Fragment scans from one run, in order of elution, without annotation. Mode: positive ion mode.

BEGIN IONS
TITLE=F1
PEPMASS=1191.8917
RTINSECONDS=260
70.066 5
116.072 8
173.095 21
195.115 6
233.131 21
261.127 19
264.174 5
318.148 20
336.160 9
433.213 100
434.216 28
435.222 6
535.291 5
632.344 5
662.371 5
729.402 9
785.078 5
817.772 5
989.524 11
990.520 7
1157.125 6
1157.635 7
END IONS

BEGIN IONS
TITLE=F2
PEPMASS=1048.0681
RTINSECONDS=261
70.066 7
195.116 7
279.138 100
280.142 13
323.179 12
474.253 10
544.283 8
557.316 7
662.375 9
662.872 7
843.472 8
843.968 8
934.518 7
940.526 13
941.020 11
941.531 9
983.039 10
1006.556 13
1007.564 9
1015.544 10
1016.050 16
1016.551 12
END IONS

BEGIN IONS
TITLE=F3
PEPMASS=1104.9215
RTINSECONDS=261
195.115 13
279.137 25
376.191 97
377.194 22
473.245 100
474.247 30
570.298 65
571.301 20
667.352 60
668.355 24
714.389 17
714.888 14
817.770 15
818.105 21
818.439 17
850.121 13
850.455 17
850.789 13
861.459 67
862.463 35
875.473 12
1104.922 19
END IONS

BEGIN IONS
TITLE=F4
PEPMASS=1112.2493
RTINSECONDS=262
279.138 3
376.190 13
377.194 3
473.245 14
474.248 4
570.297 8
571.302 3
667.351 7
668.355 3
714.387 4
714.890 3
817.770 2
818.106 3
838.429 3
838.681 2
838.933 2
861.456 8
862.463 5
875.970 2
1104.922 2
1105.259 2
1112.249 100
END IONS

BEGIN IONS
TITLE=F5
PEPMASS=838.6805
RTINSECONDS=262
70.066 8
212.142 6
279.137 6
323.175 9
376.191 7
434.239 8
448.234 5
450.208 8
496.763 6
573.799 15
574.302 12
618.316 7
664.871 5
665.376 5
678.868 7
700.388 6
700.895 5
714.387 19
714.890 13
715.392 6
825.764 5
838.680 100
END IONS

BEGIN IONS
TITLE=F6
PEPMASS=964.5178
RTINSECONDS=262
126.056 22
195.115 29
279.138 42
302.152 22
323.177 32
376.191 98
377.195 26
430.250 17
458.247 20
473.244 100
474.251 50
503.782 21
570.298 46
571.300 17
667.351 68
668.354 30
702.367 21
710.050 15
764.405 15
861.459 62
862.463 30
961.506 19
END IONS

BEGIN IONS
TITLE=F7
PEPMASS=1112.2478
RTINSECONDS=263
70.067 3
279.135 5
376.191 18
377.193 3
473.244 18
474.250 5
570.296 11
571.303 4
667.349 10
668.352 5
714.388 3
714.886 3
818.102 4
818.434 3
850.453 3
861.458 12
862.466 6
875.464 3
875.979 3
1104.912 3
1105.248 3
1112.250 100
END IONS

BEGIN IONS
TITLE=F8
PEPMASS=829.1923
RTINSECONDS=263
70.066 25
155.083 22
195.115 28
217.135 19
279.136 53
292.169 19
302.153 40
323.174 32
331.182 20
376.190 100
377.197 23
389.223 18
473.243 76
474.247 19
570.298 46
573.796 21
575.307 19
667.353 73
668.354 22
714.387 64
714.887 44
715.390 27
END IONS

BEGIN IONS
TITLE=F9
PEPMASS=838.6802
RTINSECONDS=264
70.066 19
126.057 7
212.141 7
279.135 10
302.151 8
323.175 13
376.193 11
448.235 8
450.207 11
573.797 12
574.300 12
574.806 6
618.316 7
678.873 8
679.372 7
700.381 11
700.890 8
714.389 21
714.888 22
715.389 11
801.386 7
838.678 100
END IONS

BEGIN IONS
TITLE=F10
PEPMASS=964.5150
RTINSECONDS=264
126.056 15
195.115 20
264.173 18
279.137 26
302.154 22
323.174 37
331.180 13
376.189 100
377.198 15
400.212 13
430.249 18
458.245 19
473.243 57
474.249 40
570.297 34
571.296 13
667.352 40
668.359 17
702.370 20
861.455 35
862.456 20
961.299 13
END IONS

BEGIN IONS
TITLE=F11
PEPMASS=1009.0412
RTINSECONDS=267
126.057 13
155.083 13
167.120 11
195.115 22
279.137 100
280.140 12
302.152 21
433.213 11
474.264 11
662.369 14
662.876 12
702.368 13
843.470 13
843.971 10
850.450 19
851.458 11
940.522 26
941.030 21
941.528 18
982.534 12
983.039 17
983.537 13
END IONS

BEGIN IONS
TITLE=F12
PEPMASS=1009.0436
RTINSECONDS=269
126.056 9
155.083 13
195.114 15
279.137 100
280.140 16
302.154 13
318.149 9
401.222 9
441.917 9
458.249 9
662.371 15
662.869 10
702.367 9
843.472 10
843.970 14
850.457 25
940.526 22
941.025 27
941.526 14
982.535 19
983.039 12
983.540 10
END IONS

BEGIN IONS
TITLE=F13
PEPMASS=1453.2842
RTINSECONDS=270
264.173 5
341.186 6
420.227 6
438.239 26
439.242 8
535.292 43
536.296 18
614.335 15
615.336 7
632.346 29
633.349 14
729.398 100
730.402 54
731.405 17
876.468 11
877.471 7
1167.015 6
1259.011 5
1259.347 8
1259.680 9
1260.014 7
1449.528 5
END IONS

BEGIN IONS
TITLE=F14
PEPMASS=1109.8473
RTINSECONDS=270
126.057 26
167.120 19
195.115 23
264.175 24
323.174 19
420.229 25
438.240 77
439.237 19
472.225 23
517.282 21
535.290 76
548.293 21
585.307 19
597.324 22
614.332 35
632.343 36
633.343 20
729.399 100
730.396 41
876.475 19
1095.571 82
1096.570 37
END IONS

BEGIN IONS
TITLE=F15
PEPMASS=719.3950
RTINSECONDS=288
129.104 1
267.132 1
268.135 1
419.225 1
450.718 1
473.274 1
500.292 1
501.272 2
550.316 3
586.357 13
587.363 5
588.360 2
614.354 2
615.356 2
632.364 6
633.367 3
657.405 2
658.397 1
701.385 6
702.394 3
719.395 100
END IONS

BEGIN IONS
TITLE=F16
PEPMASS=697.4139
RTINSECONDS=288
70.065 6
185.166 7
267.135 100
268.137 13
269.143 4
310.215 3
352.226 9
353.229 6
380.217 80
381.221 13
479.287 25
480.286 5
END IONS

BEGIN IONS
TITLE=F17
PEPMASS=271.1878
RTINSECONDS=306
83.061 5
98.975 5
112.990 13
131.002 100
132.003 6
149.011 39
167.023 13
177.006 23
178.011 6
195.016 7
271.188 42
END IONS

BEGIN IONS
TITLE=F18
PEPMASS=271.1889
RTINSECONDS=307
98.977 7
110.074 5
112.992 8
131.001 100
132.007 5
133.002 4
134.997 4
149.012 43
167.023 17
177.007 26
195.015 11
271.188 23
END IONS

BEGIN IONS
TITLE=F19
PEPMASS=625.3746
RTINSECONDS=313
133.086 3
393.972 3
477.990 5
540.007 15
558.016 5
622.029 100
623.032 25
END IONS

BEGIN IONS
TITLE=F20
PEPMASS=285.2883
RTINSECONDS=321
131.004 13
149.012 10
174.960 6
183.172 8
200.130 6
240.232 100
241.237 15
END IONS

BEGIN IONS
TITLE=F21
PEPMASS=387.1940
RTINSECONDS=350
80.949 5
83.048 9
131.003 11
175.016 100
193.027 5
227.047 12
231.080 12
275.070 11
331.130 40
END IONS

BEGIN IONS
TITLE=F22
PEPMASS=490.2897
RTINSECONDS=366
104.106 5
131.001 23
149.013 13
203.106 5
228.969 62
230.969 10
246.980 100
250.973 6
264.993 6
311.129 8
323.120 8
325.277 5
397.155 91
398.158 12
399.160 5
415.166 60
416.169 10
417.161 5
431.209 6
433.180 5
487.323 7
488.323 14
END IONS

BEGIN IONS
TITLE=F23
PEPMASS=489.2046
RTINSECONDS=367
131.003 27
149.011 29
154.931 5
167.022 9
228.969 81
229.968 4
230.966 5
246.981 100
248.978 6
264.991 8
341.132 8
359.139 5
397.156 85
398.157 11
399.155 7
415.168 64
416.169 10
417.176 3
487.291 4
487.323 4
END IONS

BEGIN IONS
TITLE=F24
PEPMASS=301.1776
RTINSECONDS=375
104.071 100
105.078 17
198.987 10
254.285 13
261.080 40
279.088 41
282.283 19
284.294 9
297.101 22
301.178 34
END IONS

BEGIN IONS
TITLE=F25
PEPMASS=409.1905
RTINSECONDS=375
317.143 67
318.147 10
335.153 100
336.160 18
337.161 5
353.164 52
354.167 8
407.185 5
409.187 7
END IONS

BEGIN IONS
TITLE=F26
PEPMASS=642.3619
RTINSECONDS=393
122.061 11
140.070 11
152.070 13
170.081 11
188.092 49
189.094 4
206.101 17
220.036 8
294.068 7
339.289 100
340.293 29
341.300 4
474.303 4
489.146 13
491.141 4
540.310 11
541.329 4
558.317 39
559.323 9
560.330 4
588.319 4
606.339 7
END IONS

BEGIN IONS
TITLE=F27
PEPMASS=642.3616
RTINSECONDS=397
140.068 12
176.996 7
185.993 6
188.090 10
268.990 7
286.990 75
294.076 6
339.290 72
340.293 7
463.219 100
464.227 13
465.231 6
475.216 13
483.244 9
518.253 11
524.275 35
525.269 8
558.314 14
559.324 6
588.322 5
606.339 5
END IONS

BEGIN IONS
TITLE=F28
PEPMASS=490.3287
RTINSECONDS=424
83.086 4
95.086 8
98.985 5
109.102 8
135.121 6
155.012 13
175.145 4
176.993 5
248.243 4
318.317 100
319.320 24
336.325 43
337.332 14
416.292 16
472.321 14
490.334 19
END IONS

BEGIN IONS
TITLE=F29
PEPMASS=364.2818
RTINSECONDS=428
364.283 100
END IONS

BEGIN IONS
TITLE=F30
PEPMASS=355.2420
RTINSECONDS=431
127.034 7
136.929 5
309.235 100
310.241 18
311.232 9
324.328 6
337.266 5
338.343 6
355.241 40
END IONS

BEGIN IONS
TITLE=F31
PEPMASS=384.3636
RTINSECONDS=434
84.044 8
91.056 46
102.057 6
142.940 13
148.058 5
292.301 73
293.305 16
297.281 5
324.327 29
325.329 4
384.364 100
END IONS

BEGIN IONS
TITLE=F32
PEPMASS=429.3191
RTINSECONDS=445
90.978 3
311.296 21
312.297 3
413.274 3
427.208 14
429.319 100
END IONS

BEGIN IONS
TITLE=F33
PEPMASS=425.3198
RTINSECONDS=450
82.065 3
325.268 11
326.253 12
327.260 3
363.283 5
389.302 3
407.310 63
408.312 22
409.312 5
425.320 100
END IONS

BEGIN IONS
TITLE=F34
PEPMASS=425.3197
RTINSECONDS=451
82.064 5
98.984 3
325.266 10
326.254 12
327.255 3
351.284 2
363.282 6
365.190 3
379.317 3
389.298 5
407.310 64
408.315 21
409.308 4
425.320 100
END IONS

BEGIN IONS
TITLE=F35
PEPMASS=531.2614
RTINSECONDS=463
375.173 1
531.261 100
END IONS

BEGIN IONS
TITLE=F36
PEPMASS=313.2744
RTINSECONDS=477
95.086 5
105.033 3
109.066 3
109.100 7
135.044 60
136.049 3
146.069 4
161.097 100
162.100 15
177.055 4
311.167 8
313.276 16
END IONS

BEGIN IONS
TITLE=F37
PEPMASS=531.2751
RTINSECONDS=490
119.085 100
120.089 10
128.956 5
133.064 11
263.132 7
END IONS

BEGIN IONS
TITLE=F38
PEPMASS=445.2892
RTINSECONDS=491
297.236 4
399.284 100
400.286 29
401.283 7
445.286 28
END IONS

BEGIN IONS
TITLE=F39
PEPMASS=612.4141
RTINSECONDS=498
184.886 1
468.438 1
563.382 1
609.357 2
612.416 100
END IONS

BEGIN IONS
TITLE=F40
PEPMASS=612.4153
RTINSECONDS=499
115.087 4
123.083 2
135.047 2
389.255 1
612.413 100
END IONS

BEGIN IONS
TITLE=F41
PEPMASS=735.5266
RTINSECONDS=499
734.116 3
734.454 3
734.784 2
735.374 1
735.526 100
END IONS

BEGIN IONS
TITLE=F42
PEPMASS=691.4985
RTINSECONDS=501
184.075 16
185.074 1
367.112 11
368.115 2
369.119 1
497.283 1
691.498 100
END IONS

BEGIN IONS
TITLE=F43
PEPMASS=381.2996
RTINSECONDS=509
131.002 70
143.001 23
153.021 41
165.025 23
167.012 24
167.037 21
169.011 24
170.996 68
174.989 73
181.052 28
184.986 33
185.013 62
187.008 38
189.006 100
191.002 27
195.068 28
199.028 32
201.001 23
201.023 20
205.017 22
337.166 25
381.299 99
END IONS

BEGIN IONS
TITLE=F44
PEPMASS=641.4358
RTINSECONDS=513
184.888 6
244.845 5
391.311 7
465.225 8
639.405 6
641.436 100
END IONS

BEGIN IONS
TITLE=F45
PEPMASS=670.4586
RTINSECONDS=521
309.132 2
670.459 100
END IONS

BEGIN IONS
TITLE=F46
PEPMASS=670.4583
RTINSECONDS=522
329.155 3
447.295 3
667.540 2
670.457 100
END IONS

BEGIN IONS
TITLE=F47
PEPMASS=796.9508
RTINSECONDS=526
126.054 9
138.055 100
140.068 5
168.066 91
169.068 5
184.074 5
186.075 29
204.087 64
205.091 6
264.270 67
265.271 11
266.280 5
282.279 9
366.139 70
367.143 15
502.508 7
520.510 33
521.514 11
682.559 10
728.527 9
729.527 5
731.276 5
END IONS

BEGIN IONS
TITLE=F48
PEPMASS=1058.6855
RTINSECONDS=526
264.268 6
282.278 14
283.283 10
300.289 7
314.270 6
536.510 8
554.514 75
555.524 27
572.526 100
573.535 53
574.535 19
592.386 5
END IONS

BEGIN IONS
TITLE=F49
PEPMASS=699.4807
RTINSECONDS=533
184.892 2
264.271 3
505.341 2
696.388 2
699.478 100
END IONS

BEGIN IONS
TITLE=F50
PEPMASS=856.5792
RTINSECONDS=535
184.076 1
856.579 100
END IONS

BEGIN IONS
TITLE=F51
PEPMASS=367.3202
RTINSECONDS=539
123.040 42
138.054 100
209.079 31
END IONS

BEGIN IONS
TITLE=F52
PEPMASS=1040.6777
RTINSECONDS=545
252.270 9
264.270 50
265.271 10
272.257 5
282.279 7
506.495 12
518.495 56
519.498 23
520.510 10
536.506 100
537.508 36
538.510 6
682.375 5
698.559 8
738.367 15
739.372 17
860.613 7
1022.661 12
1023.680 5
1036.528 12
1037.536 26
1038.541 6
END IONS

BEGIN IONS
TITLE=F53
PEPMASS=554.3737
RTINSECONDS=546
142.939 6
242.851 3
550.633 15
551.633 100
552.636 29
554.375 32
END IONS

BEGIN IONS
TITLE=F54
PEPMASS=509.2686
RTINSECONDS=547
142.939 100
143.939 4
144.934 5
242.856 3
255.196 7
282.288 3
283.268 5
313.275 7
509.263 3
END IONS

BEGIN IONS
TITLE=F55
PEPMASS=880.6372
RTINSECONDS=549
264.269 9
282.281 18
283.284 6
300.291 23
301.295 5
318.301 13
520.514 12
521.516 3
538.521 90
539.525 30
540.526 6
556.532 100
557.536 36
558.539 7
END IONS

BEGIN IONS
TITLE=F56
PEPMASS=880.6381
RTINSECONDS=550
239.241 4
256.264 11
264.270 18
282.280 20
283.283 7
300.291 30
301.293 5
313.276 12
318.304 14
319.305 4
495.304 19
520.507 13
521.516 5
536.505 6
538.523 100
539.525 36
540.532 10
556.530 100
557.537 33
558.536 12
576.511 7
577.516 5
END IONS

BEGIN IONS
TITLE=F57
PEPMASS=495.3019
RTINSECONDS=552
495.303 100
END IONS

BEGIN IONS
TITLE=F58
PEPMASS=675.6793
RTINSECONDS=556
95.088 10
142.939 53
184.074 39
236.239 24
252.271 8
264.271 100
265.275 15
282.283 15
303.307 14
312.288 11
338.347 24
355.247 12
369.351 8
474.467 10
492.478 25
493.488 15
536.506 64
537.509 16
538.523 69
539.524 19
654.535 15
673.507 9
END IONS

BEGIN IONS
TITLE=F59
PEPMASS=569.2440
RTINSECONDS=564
142.939 15
158.912 4
164.921 100
166.923 6
264.268 5
280.266 8
425.402 14
566.627 7
567.632 6
END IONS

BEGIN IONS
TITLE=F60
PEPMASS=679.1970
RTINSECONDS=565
109.102 3
142.940 99
144.936 5
153.093 4
164.922 9
264.846 14
326.310 8
327.255 4
392.254 3
511.285 6
520.514 5
536.506 57
537.513 24
538.521 100
539.521 28
540.529 6
677.456 6
677.494 5
END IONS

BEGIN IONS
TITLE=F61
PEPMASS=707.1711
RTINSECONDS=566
164.921 3
223.064 5
224.065 3
225.065 3
281.054 2
283.050 2
285.010 2
287.010 2
299.063 4
301.061 3
341.019 2
343.017 2
355.074 5
356.072 5
357.068 11
358.068 3
359.029 2
361.028 3
371.103 2
373.100 2
431.089 3
707.171 100
END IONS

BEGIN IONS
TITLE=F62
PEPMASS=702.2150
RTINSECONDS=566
73.048 10
167.057 8
223.065 40
224.065 10
225.046 14
267.000 14
281.052 17
285.011 21
297.084 11
299.064 37
300.066 8
341.020 22
355.071 100
356.071 30
357.070 18
359.030 39
360.030 12
361.027 7
371.101 26
429.090 19
430.091 8
445.123 9
END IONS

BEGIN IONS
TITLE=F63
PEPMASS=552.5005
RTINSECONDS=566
142.939 100
144.935 4
280.265 6
282.279 3
295.226 4
549.450 29
550.457 16
550.630 95
END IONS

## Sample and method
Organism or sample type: Homo sapiens
Acquired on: maXis
This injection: time: time point 5; extract: methanol; material: saliva
Project: SEED - Saliva Metabolomics
